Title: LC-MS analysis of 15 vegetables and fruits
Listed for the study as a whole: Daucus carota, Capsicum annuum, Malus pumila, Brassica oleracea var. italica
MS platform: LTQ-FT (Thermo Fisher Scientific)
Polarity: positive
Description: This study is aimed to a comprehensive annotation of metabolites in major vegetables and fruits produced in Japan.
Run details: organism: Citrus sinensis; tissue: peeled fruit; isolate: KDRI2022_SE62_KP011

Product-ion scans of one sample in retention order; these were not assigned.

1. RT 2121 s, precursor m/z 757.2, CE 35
strong (>30%): 595.2
medium (5-30%): 475.1 577.2 433.1 415.2 739.2 313.2
weak (<5%): 457.2 637.2 337.1 625.2 397.1 271.2 559.1 499.2 379.1 619.1 721.3 591.2 670.6 738.5

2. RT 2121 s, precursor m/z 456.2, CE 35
strong (>30%): 438.8
medium (5-30%): 420.5 393.0 429.1 294.3 438.2 276.5 343.3 421.1 317.4 375.0 277.2 211.1
weak (<5%): 389.1 287.1 367.3 439.5 342.2 402.6 359.1 364.1 348.9 152.0 384.3 341.1 410.4 440.2 437.4

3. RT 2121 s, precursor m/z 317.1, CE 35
strong (>30%): 289.1 299.2 185.0 155.0
medium (5-30%): 308.3 293.4 281.2 217.1 226.9 298.5 257.2 245.1 276.1 203.1 274.3 287.3 211.1 302.3 272.2 209.1
weak (<5%): 315.0 255.5 273.1 221.3 103.9 271.1 253.1 243.0

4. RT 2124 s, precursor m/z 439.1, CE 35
strong (>30%): 392.9 420.9 375.1 276.8
medium (5-30%): 420.1 230.9 402.7
weak (<5%): 403.3 422.0 376.9 213.1 399.0 358.6 341.3 400.5 291.0 422.7 331.2 248.9

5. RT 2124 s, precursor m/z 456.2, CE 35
strong (>30%): 439.1
medium (5-30%): 438.3 420.8 393.1 276.8 294.2 343.3 324.3 375.1 437.7 412.4 419.7
weak (<5%): 142.9 151.9 180.4 224.8 335.2 260.2 413.3 229.3 367.3 252.0 395.2 203.1 327.1 236.0 381.9 162.0

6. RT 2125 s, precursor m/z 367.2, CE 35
strong (>30%): 348.3 349.2 330.3
medium (5-30%): 331.2 351.8 281.1 312.4
weak (<5%): 350.3 277.2 338.1 230.7 342.3 253.2 322.2 336.6 321.3 213.0 307.2 358.8 205.1 292.0 294.2 275.8 203.1 145.1 347.1 313.3 248.9

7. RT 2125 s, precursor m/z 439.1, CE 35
strong (>30%): 422.1
medium (5-30%): 394.1 278.1 423.0 359.1 421.4 393.4 431.0 376.2 349.7 360.4 183.1 369.1 395.5 363.2 404.5 389.9 342.2 375.4 144.1 403.7 382.7 260.0 325.0
weak (<5%): 347.4 292.2 351.1 311.7

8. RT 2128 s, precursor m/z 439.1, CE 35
strong (>30%): 393.0 420.9 375.0 277.0
medium (5-30%): 402.9 230.9 276.2
weak (<5%): 356.8 241.0 291.1 430.2 427.3 385.0 345.1 245.3 350.5 212.9

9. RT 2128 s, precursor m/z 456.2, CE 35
strong (>30%): 438.8
medium (5-30%): 392.9 276.8 421.2 420.5
weak (<5%): 294.1 439.6 375.1 152.2 437.5 324.3 275.9 247.9

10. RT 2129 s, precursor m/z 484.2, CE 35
strong (>30%): 375.0 393.0
medium (5-30%): 421.0 438.9 276.9 231.0 291.2 402.7 331.1
weak (<5%): 356.9 466.2 322.2 212.9 420.1 228.9 467.2 369.2 269.2 248.9 397.0 362.8 474.5 280.3 401.1

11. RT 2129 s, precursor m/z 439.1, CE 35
strong (>30%): 422.1 393.8
medium (5-30%): 430.8 260.3 278.2 325.3 423.3 376.1 205.2 359.6 327.2 381.5 403.8 308.3 334.4 428.3 352.3 208.3 339.6 265.2 394.6 431.5 232.1 375.1
weak (<5%): 408.6 272.1 329.0 412.3

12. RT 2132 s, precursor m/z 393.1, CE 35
strong (>30%): 375.2 291.0
medium (5-30%): 374.5 231.0 347.3 312.2 149.0 247.1 311.2 300.1
weak (<5%): 277.0 340.3 360.9 239.0 189.0 348.2 162.9 227.1 213.0 357.4 166.9 322.1 370.9 315.3 280.0 333.1 258.1 335.6

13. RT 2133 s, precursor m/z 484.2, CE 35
strong (>30%): 375.0 393.1
medium (5-30%): 276.9 420.8 439.1 231.0 438.3 290.9
weak (<5%): 331.1 392.5 402.9 466.3 357.0 406.6 421.7 322.1 417.4 213.2 423.1 340.1 219.2 351.1 248.6 446.9 313.1 373.7 304.3 472.7

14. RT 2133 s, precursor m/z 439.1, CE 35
strong (>30%): 422.1
medium (5-30%): 394.1 431.0 376.3 393.4 278.0 423.6 325.4 247.2 375.6 352.8
weak (<5%): 276.8 350.2 252.1 249.9 417.1 360.5 245.1 418.5 259.2 231.0 296.5 396.3 358.3 394.9 380.3 283.3 351.8

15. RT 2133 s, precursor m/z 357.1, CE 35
strong (>30%): 176.9 339.0 126.8
medium (5-30%): 347.9 231.0 144.8 227.1 199.1 313.3 297.0 213.0 311.1 257.1 335.3 323.7 252.8 147.1 232.1 279.2
weak (<5%): 108.8 325.4 321.0 340.2 239.0 228.2 298.8 272.9 243.1

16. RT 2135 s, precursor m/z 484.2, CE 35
strong (>30%): 375.1 393.1
medium (5-30%): 277.0 439.0 420.8 231.0 402.6 438.2
weak (<5%): 392.5 466.4 356.9 322.2 276.4 213.1 291.0 470.9 280.2 399.5 298.0 465.7 467.2 440.4 349.1 417.9 259.1

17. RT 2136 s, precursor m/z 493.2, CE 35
strong (>30%): 360.2 281.2
medium (5-30%): 475.2 212.9 378.2
weak (<5%): 196.1 342.2 185.0 263.2 406.4 474.3 171.0

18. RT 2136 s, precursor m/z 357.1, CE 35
strong (>30%): 339.0 227.1
medium (5-30%): 231.0 199.2 348.1 126.8 176.9 296.9 322.8 147.0 321.1 220.7 270.1 311.1 338.1 253.1 273.2 212.4 298.6 248.1 271.2 342.0 295.3 325.3 319.2
weak (<5%): 315.0 229.2 269.3

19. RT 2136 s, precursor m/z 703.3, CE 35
strong (>30%): 265.2 684.6 540.3 610.5 695.0 617.5
medium (5-30%): 592.6 589.8 685.7 627.9 541.6 576.8 508.9 694.0 607.8 666.5 389.1 568.2 678.1 670.9 309.1 245.1 554.1 279.0 439.3 252.9 308.1 511.0

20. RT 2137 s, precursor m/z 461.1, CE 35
strong (>30%): 417.2
medium (5-30%): 355.2
weak (<5%): 399.2 273.1 357.3 375.2

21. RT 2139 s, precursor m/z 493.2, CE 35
strong (>30%): 360.2 281.1
medium (5-30%): 475.3 213.0 378.2
weak (<5%): 196.1 342.1 332.3 170.9

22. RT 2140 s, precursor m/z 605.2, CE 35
strong (>30%): 443.0 263.0 233.0 587.3 424.9 586.5
medium (5-30%): 245.1 280.7 596.4 215.2 549.8 422.0 539.8 361.4 355.2 227.2 570.3 551.6 476.2 545.0 561.0 515.1 425.6 495.4 489.2
weak (<5%): 556.6 588.2 344.5

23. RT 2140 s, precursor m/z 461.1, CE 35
strong (>30%): 417.2
medium (5-30%): 355.2 399.2
weak (<5%): 375.2 357.1 273.2

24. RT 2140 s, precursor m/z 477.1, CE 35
strong (>30%): 433.1
medium (5-30%): 459.1 391.1
weak (<5%): 345.3 415.1 417.1 426.8 374.8 369.8 231.1 441.6 303.0 269.2 301.1 221.2 372.9 419.4 449.4 217.1 329.4 229.2

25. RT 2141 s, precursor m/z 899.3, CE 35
strong (>30%): 591.3 835.6 461.1 444.3 252.4 648.9 881.2 767.0 850.4 736.2 607.1 538.3 878.2 737.6
medium (5-30%): 688.8 793.5 677.5 733.2 680.8 416.9 837.2 357.3 752.2 899.4 766.0 549.2 795.1 526.4

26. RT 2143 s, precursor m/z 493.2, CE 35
strong (>30%): 360.1 281.0
medium (5-30%): 475.3 213.1 378.2 196.0
weak (<5%): 342.2 185.0 263.2

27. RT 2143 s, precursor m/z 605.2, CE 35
strong (>30%): 263.1 443.1 587.2 233.1
medium (5-30%): 442.4 280.9 245.2 586.5 511.5 424.7 337.2 590.2 596.5 425.4 531.6 410.9 585.9 391.4 215.1 597.1
weak (<5%): 559.0 474.7 402.3 577.8 227.2 569.0 473.5 458.9

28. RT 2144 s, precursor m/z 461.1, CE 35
strong (>30%): 417.2
medium (5-30%): 355.2
weak (<5%): 399.2 357.2 273.1 375.2

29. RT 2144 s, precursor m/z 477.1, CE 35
strong (>30%): 433.2
medium (5-30%): 459.2 458.6 434.6
weak (<5%): 391.0 417.1 363.4 429.7 329.3 455.4 362.2 371.1 334.3 314.8 344.8 437.1 230.2 318.2 379.2 466.7 243.3 175.2 350.0 299.0 440.3 343.2 204.1 330.5

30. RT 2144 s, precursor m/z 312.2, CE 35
strong (>30%): 295.0
medium (5-30%): 294.3 163.0
weak (<5%): 144.9 215.1 276.0 297.7 284.2

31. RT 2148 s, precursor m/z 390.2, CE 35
strong (>30%): 193.0
medium (5-30%): 161.1 372.2
weak (<5%): 346.2 133.0 328.1 373.2 211.0 228.2 374.0 316.2 336.3 354.2 114.9 344.1 197.2 330.2 381.8 255.1 349.2 312.6 320.5 179.9 165.8 227.1 347.6

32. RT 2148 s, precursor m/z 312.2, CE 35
strong (>30%): 294.8
weak (<5%): 162.9 132.9 145.0

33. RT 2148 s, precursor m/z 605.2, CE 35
strong (>30%): 442.9 263.1 425.0 233.1
medium (5-30%): 587.4 280.9 586.5 245.2 551.1 529.9 215.3 519.3 248.2 592.7
weak (<5%): 559.7 413.3 490.4 557.3 577.6 418.4 552.2 569.1 518.4 187.0 539.4 454.2 547.4 425.8

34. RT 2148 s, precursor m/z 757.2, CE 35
strong (>30%): 595.0 449.2 577.1 287.1 611.2
medium (5-30%): 739.2 738.6 475.1 619.2 559.3 433.1 457.2 463.1 637.3 721.2 529.4 594.3 610.5 541.2
weak (<5%): 595.7 688.0 511.2 691.1 706.5 421.2 499.2 480.9 439.2

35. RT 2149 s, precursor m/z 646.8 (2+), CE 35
strong (>30%): 540.9 967.4 1103.6 990.6 552.4 836.4 1080.7 708.3 580.9
medium (5-30%): 585.5 629.5 532.3 638.0 1160.5 1104.8 722.5 538.4 213.1 705.0 1063.5 303.2 771.5 326.1 566.9 543.8 968.6 515.5 991.5

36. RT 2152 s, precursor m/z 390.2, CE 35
strong (>30%): 193.0
medium (5-30%): 160.9 372.3 211.1
weak (<5%): 373.1 133.0 330.3 378.8 179.9 344.1 377.8 359.2 380.4 345.9 353.3 345.2 227.2 355.2 313.1 228.2

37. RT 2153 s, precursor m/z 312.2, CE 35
strong (>30%): 295.0
medium (5-30%): 294.3 162.8
weak (<5%): 258.9 132.9 144.9

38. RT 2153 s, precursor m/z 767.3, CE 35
strong (>30%): 395.1 722.7
medium (5-30%): 749.2 713.5 636.9 644.5 686.9 651.4 717.4 677.9 748.3
weak (<5%): 708.3 670.4 602.4 575.1 592.9 555.0 687.6 557.2 604.3 678.8 727.2 634.9 607.2 658.4 732.8 594.8 758.0

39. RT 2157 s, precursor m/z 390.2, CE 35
strong (>30%): 193.0
medium (5-30%): 161.0 211.1 372.0 133.0
weak (<5%): 372.9 180.1 346.2 345.0 343.9 227.1 330.0

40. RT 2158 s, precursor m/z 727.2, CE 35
strong (>30%): 565.2 595.2 433.2
medium (5-30%): 415.2 577.2 475.1 313.2
weak (<5%): 607.2 397.2 337.2 559.2 367.2 709.3 271.1 445.2

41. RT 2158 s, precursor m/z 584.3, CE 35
strong (>30%): 242.9 224.9 387.0 207.0 369.1 503.2
medium (5-30%): 566.5 404.3 548.9 189.1 567.3 469.2 448.4 405.0 565.6 540.8 503.8 325.0 531.3 422.2 574.1
weak (<5%): 497.8 165.0 403.5 523.2 421.2 572.2 527.4

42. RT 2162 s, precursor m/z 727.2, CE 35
strong (>30%): 565.2 595.2 433.1
medium (5-30%): 415.1 577.2 313.1 475.2
weak (<5%): 607.2 397.1 445.1 337.1 271.0 367.2

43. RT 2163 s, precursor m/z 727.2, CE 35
strong (>30%): 565.2 595.2 433.1
medium (5-30%): 566.2 596.2 415.2 434.3 577.1
weak (<5%): 475.2 313.2 607.1 578.1 416.2 397.1 271.0 445.2 337.2 499.2 709.3 476.2 608.0

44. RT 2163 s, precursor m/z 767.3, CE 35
strong (>30%): 395.1
medium (5-30%): 748.9 748.3
weak (<5%): 605.4 749.6 722.5 678.5 687.4 652.4 603.5 364.2 459.3 692.1 580.6 717.0 514.6

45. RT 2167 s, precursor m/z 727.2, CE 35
strong (>30%): 565.2 595.2 433.2
medium (5-30%): 415.2 577.3
weak (<5%): 475.2 313.1 607.1 337.1 397.2 271.0 367.1 445.1 379.2 559.2

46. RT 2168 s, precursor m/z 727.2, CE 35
strong (>30%): 565.2 595.2
medium (5-30%): 433.2 566.2 596.2 415.2 434.2 577.2 475.2
weak (<5%): 313.2 607.1 578.2 397.1 445.2 416.1 608.2 271.1 476.1 547.3 367.1

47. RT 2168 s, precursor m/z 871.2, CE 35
strong (>30%): 595.1
medium (5-30%): 577.2 529.3 853.2 475.2
weak (<5%): 559.2 313.1 499.2 541.1 415.2 445.2 337.1

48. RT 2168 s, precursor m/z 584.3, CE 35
strong (>30%): 242.9 225.0 387.0 207.0
medium (5-30%): 369.1 566.4 404.4 565.5 503.3 530.9 567.3 405.0 551.1 545.7 469.5 422.2
weak (<5%): 548.4 403.3 461.4 421.2 513.5 189.1 325.1 164.9 504.4 350.9 265.2 572.6

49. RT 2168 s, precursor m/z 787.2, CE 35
strong (>30%): 625.1 479.3 317.1
medium (5-30%): 769.3 768.5 463.1 478.6 673.9 383.0
weak (<5%): 640.8 285.1 722.4 359.1 607.2 732.9 653.3 735.6 705.8 393.2 720.4 750.3 461.2 302.1 503.4 445.2 443.1 667.2 588.2

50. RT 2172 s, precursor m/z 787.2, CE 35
strong (>30%): 479.1 625.1 317.2
medium (5-30%): 641.1 769.3 624.5 463.1 768.5
weak (<5%): 427.1 751.0 461.0 445.1 665.1 569.3 726.6 383.2 359.3 654.1 607.2 540.3 446.8 571.1 605.3 487.1 750.0 505.1 409.2 637.2

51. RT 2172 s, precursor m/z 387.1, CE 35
strong (>30%): 369.2 177.0 368.5 225.1 297.1 341.1
medium (5-30%): 351.5 224.1 350.8 207.0 343.2 378.9 369.8 271.1 164.8 145.0 216.8 179.0 333.3 206.3 305.2 259.1 307.5 204.9 339.9
weak (<5%): 323.3 223.0 326.0
